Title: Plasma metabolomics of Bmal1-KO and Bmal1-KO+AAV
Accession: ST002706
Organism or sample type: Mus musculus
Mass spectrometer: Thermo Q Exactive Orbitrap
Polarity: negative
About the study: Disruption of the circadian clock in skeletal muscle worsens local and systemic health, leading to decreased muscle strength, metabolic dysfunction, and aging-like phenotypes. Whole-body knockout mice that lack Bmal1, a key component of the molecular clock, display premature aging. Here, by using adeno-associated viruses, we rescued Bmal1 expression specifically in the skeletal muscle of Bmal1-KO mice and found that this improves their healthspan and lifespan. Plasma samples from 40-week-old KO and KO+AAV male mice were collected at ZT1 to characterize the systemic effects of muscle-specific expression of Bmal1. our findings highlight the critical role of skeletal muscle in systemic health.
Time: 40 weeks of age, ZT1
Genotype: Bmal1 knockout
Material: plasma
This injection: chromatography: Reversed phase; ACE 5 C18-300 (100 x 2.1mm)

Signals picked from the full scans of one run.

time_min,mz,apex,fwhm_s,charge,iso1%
13.83,174.956,4.5e5,9,1,4
13.83,377.196,2.4e5,4,1,26
13.83,158.978,2.0e5,7,-,-
13.83,584.356,6.9e5,3,1,31
13.83,433.236,1.2e5,24,-,-
13.84,311.168,6.5e5,8,1,20
13.84,616.361,1.8e5,4,1,39
13.84,528.309,1.2e5,3,1,34
13.84,504.308,1.1e5,3,1,30
13.85,457.332,1.5e5,3,1,32
13.85,599.319,7.2e5,4,1,31
13.85,455.316,1.7e5,3,1,32
13.86,365.230,1.5e5,7,1,23
13.87,295.227,2.1e5,3,1,21
13.87,271.228,6.7e5,3,1,18
13.90,507.323,1.6e5,5,-,-
13.90,636.337,1.1e5,6,-,-
13.90,556.317,4.6e5,5,1,30
13.91,506.319,5.5e5,4,-,-
13.91,249.113,1.2e5,8,-,-
13.93,702.321,1.4e5,8,1,38
13.96,411.215,1.7e5,3,1,27
13.97,616.361,5.2e5,3,1,36
14.00,165.041,5.9e5,3,-,-
14.00,504.309,2.4e5,3,1,28
14.00,313.238,1.6e5,3,1,23
14.01,592.361,4.8e5,4,1,34
14.02,243.196,4.5e5,3,1,18
14.03,387.215,7.9e5,3,1,22
14.07,466.293,1.6e5,3,1,28
14.08,885.549,2.6e5,68,1,52
14.08,267.160,1.2e5,3,1,16
14.08,257.131,1.2e5,3,1,20
14.09,325.184,8.9e5,17,-,-
14.09,293.179,4.1e5,5,1,16
14.09,826.560,3.5e5,53,1,48
14.09,876.576,1.6e5,50,-,-
14.10,326.187,1.9e5,17,-,-
14.10,241.181,1.2e5,4,1,11
14.12,358.202,2.0e5,3,1,23
14.13,345.243,1.9e5,3,1,26
14.14,291.160,1.4e5,7,-,-
14.15,554.345,8.1e5,4,1,25
14.16,552.366,5.7e5,5,1,31
14.17,660.349,1.9e5,4,1,33
14.22,321.243,2.1e5,3,1,23
14.22,257.212,1.6e5,5,1,16
14.23,299.259,1.9e5,3,1,21
14.26,293.212,1.6e5,4,1,21
14.27,622.333,2.1e5,4,1,29
14.29,271.227,2.3e5,3,1,18
14.31,269.212,1.4e5,4,1,19
14.31,291.160,1.6e5,5,1,17
14.36,102.956,1.1e5,51,-,-
14.37,295.227,1.4e5,3,1,19
14.39,337.205,1.3e5,5,1,18
14.40,345.243,5.7e5,3,1,25
14.40,235.170,1.9e5,3,1,17
14.40,580.361,1.7e5,6,1,35
14.41,480.309,5.4e5,3,1,26
14.42,269.212,2.7e5,3,1,18
14.44,299.259,1.9e5,3,1,20
14.49,377.269,1.3e5,3,1,24
14.51,180.973,2.6e5,53,-,-
14.51,248.960,1.9e5,42,-,-
14.52,129.976,1.6e5,51,-,-
14.55,299.259,6.8e5,3,1,20
14.58,347.259,3.1e5,3,1,23
14.61,548.296,3.3e5,3,1,28
14.61,397.259,3.2e5,3,1,26
14.66,636.349,3.7e5,5,1,32
14.67,295.227,3.1e5,4,1,23
14.68,339.199,5.3e5,13,-,-
14.68,299.259,3.5e5,3,1,20
14.71,506.324,2.2e5,3,1,28
14.71,340.202,1.1e5,13,-,-
14.72,134.865,2.0e5,90,-,-
14.74,180.899,1.1e5,45,-,-
14.74,113.989,1.1e5,66,-,-
14.76,627.498,1.4e5,27,1,43
14.77,205.159,2.5e5,3,1,17
14.77,157.087,1.2e5,6,1,9
14.77,594.377,2.3e5,4,-,-
14.77,129.056,1.3e5,225,-,-
14.77,297.243,1.2e5,4,1,20
14.78,673.504,2.0e5,30,1,46
14.78,115.040,1.3e5,197,-,-
14.78,857.518,1.3e5,60,1,48
14.78,102.948,1.3e5,89,-,-
14.79,132.868,2.1e5,94,-,-
14.83,558.333,4.5e5,7,-,-
14.83,560.330,1.6e5,7,-,-
14.84,466.329,3.0e5,3,1,25
14.84,509.338,2.0e5,5,1,18
14.86,508.334,5.9e5,5,-,-
14.87,559.338,1.4e5,7,-,-
14.89,249.186,1.5e5,3,1,17
14.92,239.060,2.8e5,3,-,-
14.93,373.259,2.4e5,3,1,24
14.94,347.186,1.7e5,3,1,23
14.94,662.364,1.3e5,4,1,35
15.00,447.275,4.4e5,3,1,28
15.03,275.201,3.0e5,3,1,20
15.05,325.217,1.2e5,3,1,25
15.05,297.243,1.6e5,3,1,20
15.07,249.149,5.0e5,3,1,16
15.08,263.165,1.8e5,4,1,17
15.13,423.275,4.5e5,3,1,27
15.18,297.243,1.6e5,4,1,21
15.20,271.228,3.6e5,3,1,20
15.21,187.097,1.1e5,127,1,11
15.22,389.246,7.2e5,3,1,24
15.24,361.202,1.8e5,3,1,26
15.24,554.382,1.2e5,7,1,37
15.28,449.291,2.1e5,3,1,28
15.33,250.144,6.6e5,3,1,15
15.35,489.277,2.9e5,6,1,31
15.39,399.275,6.7e5,3,1,25
15.40,297.243,1.5e5,7,1,19
15.42,369.204,5.6e5,3,1,21
15.42,325.217,2.8e5,3,1,23
15.49,582.377,8.2e5,6,1,31
15.54,829.578,5.5e5,82,-,-
15.54,824.544,2.1e5,47,-,-
15.54,413.305,1.1e5,3,1,31
15.55,423.147,1.2e5,3,1,25
15.55,345.204,9.2e5,3,1,21
15.55,323.222,1.2e5,3,1,23
15.55,577.423,1.1e5,2,1,45
15.61,747.566,2.2e5,46,1,48
15.61,878.590,1.5e5,70,-,-
15.61,805.571,1.4e5,110,-,-
15.67,804.567,6.4e5,113,-,-
15.71,870.547,2.6e5,75,-,-
15.76,239.060,3.0e5,3,-,-
15.76,313.078,1.3e5,3,1,26
15.79,830.586,3.1e5,117,-,-
15.82,655.473,3.5e5,2,1,40
15.82,373.238,1.6e5,3,1,26
15.82,363.210,1.4e5,3,1,30
15.82,283.242,1.3e5,3,-,-
15.82,677.454,3.2e5,2,1,58
15.82,463.207,1.6e5,4,-,-
15.83,473.282,1.4e5,12,-,-
15.88,227.201,2.2e5,3,1,16
15.89,295.189,2.7e5,3,1,16
15.91,375.275,2.7e5,4,1,22
15.92,371.220,1.6e5,4,1,25
15.97,831.591,1.2e5,111,-,-
15.98,871.550,1.2e5,76,-,-
16.01,529.423,1.2e5,2,1,38
16.01,399.146,1.1e5,4,1,29
16.02,299.222,2.3e5,3,1,16
16.03,609.509,2.4e5,2,1,40
16.03,579.439,1.3e5,2,1,40
16.05,391.261,6.5e5,4,1,24
16.06,659.524,6.2e5,3,1,46
16.06,629.454,4.8e5,3,1,42
16.06,607.472,2.2e5,3,1,47
16.06,349.238,2.9e5,3,1,21
16.07,439.207,1.7e5,4,-,-
16.08,861.548,1.1e5,91,-,-
16.20,397.235,2.5e5,4,1,30
16.22,157.012,2.3e5,12,-,-
16.25,622.408,1.7e5,6,1,33
16.28,427.306,1.3e5,4,1,31
16.30,425.162,1.5e5,6,-,-
16.30,401.290,5.7e5,3,1,24
16.30,391.261,2.3e5,3,-,-
16.30,635.524,2.1e5,3,1,46
16.31,560.475,3.2e5,3,1,26
16.31,375.220,1.2e5,5,1,28
16.31,581.454,4.8e5,5,1,40
16.32,559.472,8.4e5,3,-,-
16.32,415.207,2.6e5,5,1,24
16.32,315.209,1.8e5,2,1,22
16.32,348.223,6.6e5,5,-,-
16.32,486.398,2.4e5,35,-,-
16.33,117.019,5.2e5,5,-,-
16.34,309.279,1.5e5,6,-,-
16.40,283.264,4.7e5,10,-,-
16.41,351.251,3.1e5,8,-,-
16.49,299.259,2.1e5,4,1,22
16.56,397.235,7.8e5,3,1,27
16.59,423.251,1.4e5,3,1,27
16.65,853.578,4.3e5,40,-,-
16.65,373.235,2.7e5,3,1,23
16.68,852.575,8.5e5,40,-,-
16.68,367.264,8.2e5,3,1,28
16.75,313.078,2.1e5,3,1,25
16.75,165.040,1.5e5,4,-,-
16.83,894.547,2.2e5,33,-,-
16.86,895.551,1.1e5,34,-,-
16.88,157.012,5.1e5,23,-,-
16.88,117.055,1.6e5,41,-,-
16.89,131.071,1.9e5,41,-,-
16.89,854.588,3.3e5,57,-,-
16.90,173.118,3.0e5,126,1,11
16.90,187.134,1.1e5,128,-,-
16.91,373.235,1.3e5,3,1,28
